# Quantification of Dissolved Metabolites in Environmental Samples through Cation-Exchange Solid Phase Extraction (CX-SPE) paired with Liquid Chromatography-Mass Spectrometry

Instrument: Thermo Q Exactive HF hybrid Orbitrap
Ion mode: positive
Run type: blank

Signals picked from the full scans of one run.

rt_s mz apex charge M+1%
19 256.059 7.7e4 - -
19 282.030 6.1e4 - -
19 211.298 2.9e4 - -
19 366.211 2.3e4 - -
19 277.155 1.9e4 - -
20 166.975 9.5e4 - -
20 138.969 5.4e4 - -
20 241.155 4.9e4 - -
20 130.065 2.9e4 - -
20 179.064 2.9e4 - -
20 191.129 2.7e4 - -
20 227.915 2.2e4 - -
20 114.055 1.8e4 - -
20 401.349 1.7e4 - -
20 423.157 1.6e4 - -
21 65.027 4.5e4 - -
21 186.186 4.3e4 - -
21 362.023 1.6e4 - -
22 156.077 6.6e4 - -
22 290.269 6.1e4 - -
22 90.011 3.2e4 - -
22 220.133 2.6e4 - -
22 101.060 2.4e4 - -
22 286.185 2.1e4 - -
23 78.956 3.3e4 - -
23 168.946 2.4e4 - -
23 410.184 1.9e4 - -
23 198.113 1.8e4 - -
24 289.249 2.4e4 - -
24 314.180 1.9e4 - -
25 372.961 2.2e4 - -
25 194.129 1.8e4 - -
25 138.055 1.7e4 - -
26 294.952 3.8e4 - -
26 252.025 2.4e4 - -
26 150.128 2.4e4 - -
26 314.018 2.4e4 - -
26 177.114 2.2e4 - -
26 155.118 2.1e4 - -
26 286.202 1.8e4 - -
26 116.082 1.5e4 - -
27 277.199 3.9e4 - -
27 195.088 3.3e4 - -
27 100.040 2.3e4 - -
27 151.012 2.1e4 - -
27 100.051 1.9e4 - -
28 149.118 4.0e4 - -
28 540.535 2.7e4 - -
28 135.102 2.4e4 - -
28 113.060 2.2e4 - -
28 392.192 2.0e4 - -
28 137.082 2.0e4 - -
28 179.126 1.9e4 - -
29 121.029 2.3e4 - -
29 96.058 2.1e4 - -
29 214.126 4.7e4 - -
29 403.234 2.6e4 - -
29 166.086 2.4e4 - -
29 210.185 1.9e4 - -
29 228.007 1.8e4 - -
30 288.145 2.1e4 - -
30 127.050 1.8e4 - -
31 108.056 2.1e4 - -
32 111.067 9.2e4 - -
32 215.103 2.3e4 - -
32 245.113 2.3e4 - -
33 105.045 1.5e5 - -
33 136.087 6.1e4 - -
33 148.087 5.0e4 - -
33 398.994 2.2e4 - -
33 226.108 2.1e4 - -
33 67.030 1.9e4 - -
34 137.071 2.5e4 - -
34 95.050 1.8e4 - -
35 152.082 4.5e4 - -
35 114.055 2.0e4 - -
35 432.388 2.0e4 - -
36 141.066 2.2e4 - -
36 370.187 1.9e4 - -
37 251.055 2.8e4 - -
37 329.171 2.4e4 - -
37 340.123 1.9e4 - -
37 226.211 1.9e4 - -
37 186.197 1.8e4 - -
38 150.092 2.9e4 - -
38 170.118 2.5e4 - -
38 247.166 2.2e4 - -
38 233.915 1.9e4 - -
38 406.057 1.8e4 - -
38 82.946 1.8e4 - -
38 410.184 1.8e4 - -
38 416.215 1.7e4 - -
39 165.139 2.2e4 - -
39 382.201 2.1e4 - -
39 383.400 2.0e4 - -
39 422.202 1.8e4 - -
39 115.076 1.7e4 - -
39 201.113 1.5e4 - -
40 191.129 2.6e4 - -
40 234.185 2.2e4 - -
40 150.128 2.1e4 - -
41 186.222 3.8e4 - -
41 226.122 2.1e4 - -
41 286.202 2.1e4 - -
41 136.112 2.0e4 - -
41 369.135 1.8e4 - -
41 185.165 1.8e4 - -
41 181.109 1.7e4 - -
41 258.169 1.6e4 - -
41 382.223 1.5e4 - -
42 155.082 1.9e4 - -
42 182.129 1.8e4 - -
43 239.149 2.5e4 - -
43 181.034 2.0e4 - -
43 167.045 1.8e4 - -
44 253.059 2.1e4 - -
44 526.199 2.0e4 - -
44 318.301 1.8e4 - -
44 157.134 1.8e4 - -
44 286.185 1.7e4 - -
45 162.009 1.2e5 - -
45 165.102 5.9e4 - -
45 179.126 2.1e4 - -
45 180.113 1.9e4 - -
45 154.086 1.8e4 - -
45 439.212 1.8e4 - -
46 229.118 4.2e4 - -
46 399.972 2.7e4 - -
46 228.215 1.9e4 - -
46 289.176 1.8e4 - -
46 352.260 1.8e4 - -
47 126.086 3.0e4 - -
47 170.129 1.8e4 - -
47 449.265 1.8e4 - -
47 422.203 1.8e4 - -
47 115.095 1.6e4 - -
47 163.087 2.4e4 - -
47 154.134 2.2e4 - -
47 182.118 1.9e4 - -
47 331.187 1.7e4 - -
47 105.070 1.6e4 - -
48 328.203 2.0e4 - -
49 80.949 4.4e4 - -
49 89.060 1.7e4 - -
50 132.056 2.1e4 - -
50 218.211 2.0e4 - -
51 281.150 2.0e4 - -
52 193.095 3.7e4 - -
52 275.278 3.6e4 - -
52 211.298 3.4e4 - -
52 181.097 2.8e4 - -
52 180.113 1.9e4 - -
52 82.049 1.8e4 - -
52 138.055 1.7e4 - -
52 354.337 1.7e4 - -
53 445.667 2.3e4 - -
53 410.375 2.0e4 - -
53 397.398 1.8e4 - -
54 438.180 3.7e4 - -
54 512.504 3.0e4 - -
54 131.082 2.3e4 - -
54 161.096 2.2e4 - -
54 194.129 2.1e4 - -
54 151.033 2.0e4 - -
54 115.095 2.0e4 - -
54 216.124 1.8e4 - -
54 591.404 1.7e4 - -
54 388.197 1.5e4 - -
55 112.062 8.2e4 - -
55 107.061 5.8e4 - -
55 370.963 4.8e4 - -
55 134.097 4.6e4 - -
55 144.081 4.1e4 - -
55 120.056 3.8e4 - -
55 228.233 3.5e4 - -
55 461.139 3.5e4 - -
55 192.175 3.4e4 - -
55 416.215 2.5e4 - -
55 150.128 2.3e4 - -
55 210.185 2.3e4 - -
55 209.013 2.2e4 - -
55 663.454 2.1e4 - -
55 82.946 2.0e4 - -
55 163.123 1.9e4 - -
55 308.197 1.8e4 - -
55 283.166 1.7e4 - -
55 127.050 1.7e4 - -
56 96.056 8.5e4 - -
56 96.045 6.8e4 - -
56 189.114 4.1e4 - -
56 252.049 3.0e4 - -
56 244.264 2.6e4 - -
56 108.045 2.4e4 - -
56 130.065 2.4e4 - -
56 316.321 1.9e4 - -
56 318.301 1.8e4 - -
56 352.322 1.7e4 - -
56 152.107 1.7e4 - -
57 313.996 3.6e4 - -
57 61.062 2.2e4 - -
57 101.060 2.0e4 - -
57 100.051 1.9e4 - -
58 133.064 5.5e4 - -
58 158.097 3.9e4 - -
58 212.897 3.1e4 - -
58 107.071 3.0e4 - -
58 407.050 2.8e4 - -
58 299.160 2.7e4 - -
58 136.112 2.0e4 - -
58 157.134 1.9e4 - -
58 366.250 1.8e4 - -
58 67.030 1.7e4 - -
58 100.040 1.5e4 - -
59 445.384 4.9e4 - -
59 139.050 4.2e4 - -
59 447.160 3.9e4 - -
59 412.390 3.9e4 - -
59 134.072 2.4e4 - -
59 647.459 1.8e4 - -
59 242.285 1.7e4 - -
60 199.049 2.9e4 - -
60 275.104 2.6e4 - -
60 167.082 2.1e4 - -
60 216.096 2.1e4 - -
60 156.102 2.0e4 - -
60 213.160 2.0e4 - -
60 294.134 2.0e4 - -
60 198.113 1.9e4 - -
60 91.042 1.8e4 - -
61 397.974 5.4e4 - -
61 251.991 3.8e4 - -
61 331.202 3.2e4 - -
61 366.211 2.4e4 - -
61 261.160 2.2e4 - -
61 115.051 1.8e4 - -
61 120.066 1.7e4 - -
61 182.190 1.6e4 - -
62 231.134 1.1e5 - -
62 420.121 6.3e4 - -
62 163.098 5.3e4 - -
62 458.025 4.7e4 - -
62 467.147 4.6e4 - -
62 329.280 3.7e4 - -
62 175.098 2.8e4 - -
62 220.170 2.2e4 - -
62 422.203 1.8e4 - -
62 406.057 1.7e4 - -
63 343.296 5.9e4 - -
63 164.007 5.6e4 - -
63 152.118 2.3e4 - -
63 137.082 2.1e4 - -
63 227.875 2.0e4 - -
63 317.171 1.9e4 - -
63 398.994 1.7e4 - -
64 279.159 2.3e4 - -
64 207.124 2.3e4 - -
64 152.071 1.7e4 - -
64 172.153 2.5e4 - -
64 163.087 2.1e4 - -
64 177.114 2.1e4 - -
64 301.203 1.7e4 - -
64 115.095 1.7e4 - -
65 145.986 2.4e4 - -
65 136.971 2.3e4 - -
66 223.977 4.1e4 - -
66 484.058 2.1e4 - -
66 314.180 1.9e4 - -
66 84.058 1.8e4 - -
67 446.168 9.0e4 - -
67 413.988 8.4e4 - -
67 179.036 3.3e4 - -
67 315.301 3.0e4 - -
67 505.121 2.8e4 - -
67 416.021 2.4e4 - -
67 112.095 2.1e4 - -
67 461.273 2.0e4 - -
67 124.112 1.9e4 - -
67 337.185 1.9e4 - -
67 140.071 1.8e4 - -
67 149.060 1.7e4 - -
68 113.091 7.3e4 - -
68 292.015 4.7e4 - -
68 294.033 4.0e4 - -
68 474.145 2.5e4 - -
68 106.066 2.0e4 - -
68 204.125 2.0e4 - -
68 245.113 1.9e4 - -
70 246.134 2.0e4 - -
70 82.049 1.9e4 - -
71 96.058 2.5e4 - -
71 181.109 2.2e4 - -
71 121.076 2.1e4 - -
71 281.150 2.1e4 - -
71 227.184 2.0e4 - -
71 308.197 2.0e4 - -
71 406.189 1.8e4 - -
71 194.129 1.8e4 - -
72 292.036 9.5e4 - -
72 456.028 7.5e4 - -
72 207.018 5.9e4 - -
72 656.254 5.3e4 - -
72 401.248 5.1e4 - -
72 131.163 3.2e4 - -
72 110.080 2.8e4 - -
72 319.055 2.6e4 - -
72 372.962 2.4e4 - -
72 150.092 2.2e4 - -
72 344.229 1.8e4 - -
72 432.388 1.6e4 - -
73 225.208 1.2e5 1 17
73 353.936 7.0e4 - -
73 503.124 6.4e4 - -
73 140.986 5.2e4 - -
73 302.244 5.2e4 - -
73 145.076 4.4e4 - -
73 246.243 4.3e4 - -
73 425.179 3.3e4 - -
73 229.199 2.8e4 - -
73 185.129 2.2e4 - -
73 132.056 2.1e4 - -
73 158.081 2.0e4 - -
73 277.155 2.0e4 - -
73 139.076 1.9e4 - -
73 164.093 1.8e4 - -
73 180.113 1.8e4 - -
73 82.946 1.7e4 - -
73 182.118 1.6e4 - -
73 406.057 1.6e4 - -
74 272.970 1.3e5 - -
74 227.212 9.2e4 - -
74 431.014 7.5e4 - -
74 339.621 7.4e4 - -
74 578.275 3.9e4 - -
74 286.249 3.8e4 - -
74 475.298 2.8e4 - -
74 113.060 2.1e4 - -
74 401.349 1.7e4 - -
74 251.223 1.7e4 - -
74 167.045 1.7e4 - -
75 167.118 2.3e4 - -
76 154.087 2.0e4 - -
76 227.867 1.8e4 - -
77 163.076 2.8e4 - -
77 82.053 2.4e4 - -
77 104.107 2.3e4 - -
77 177.114 2.3e4 - -
77 370.187 2.2e4 - -
77 141.114 2.1e4 - -
77 340.123 2.1e4 - -
77 461.273 1.8e4 - -
77 91.042 1.7e4 - -
77 108.045 1.7e4 - -
77 174.113 1.6e4 - -
78 312.276 4.5e4 - -
78 410.375 3.0e4 - -
78 258.169 2.2e4 - -
78 226.122 2.1e4 - -
78 75.094 2.0e4 - -
78 318.301 1.9e4 - -
78 273.254 1.7e4 - -
79 424.187 7.1e4 - -
79 208.170 2.5e4 - -
79 422.203 1.8e4 - -
79 136.112 1.7e4 - -
80 82.066 2.3e4 - -
80 224.100 2.3e4 - -
80 198.149 2.0e4 - -
81 453.149 7.5e4 1 39
81 532.440 3.5e4 - -
81 249.124 3.5e4 - -
81 423.127 2.6e4 - -
81 108.056 2.1e4 - -
82 680.482 1.3e5 1 46
82 708.513 1.2e5 1 47
82 663.455 9.5e4 1 48
82 468.185 9.5e4 1 33
82 419.316 7.4e4 - -
82 464.374 5.0e4 - -
82 477.369 4.8e4 - -
82 536.167 3.8e4 - -
83 433.332 2.7e4 - -
83 478.390 2.1e4 - -
84 405.116 8.9e4 - -
84 409.111 7.5e4 - -
84 412.122 6.3e4 - -
84 446.110 5.4e4 - -
84 421.147 3.7e4 - -
84 482.164 3.2e4 - -
84 150.113 2.3e4 - -
85 370.148 4.8e4 - -
85 267.172 4.1e4 - -
85 126.078 3.3e4 - -
85 539.233 3.3e4 - -
86 365.259 7.2e4 - -
86 332.132 3.8e4 - -
87 432.238 1.2e5 - -
87 393.116 1.1e5 - -
87 393.286 4.6e4 - -
88 356.132 1.1e5 1 34
88 342.116 9.3e4 - -
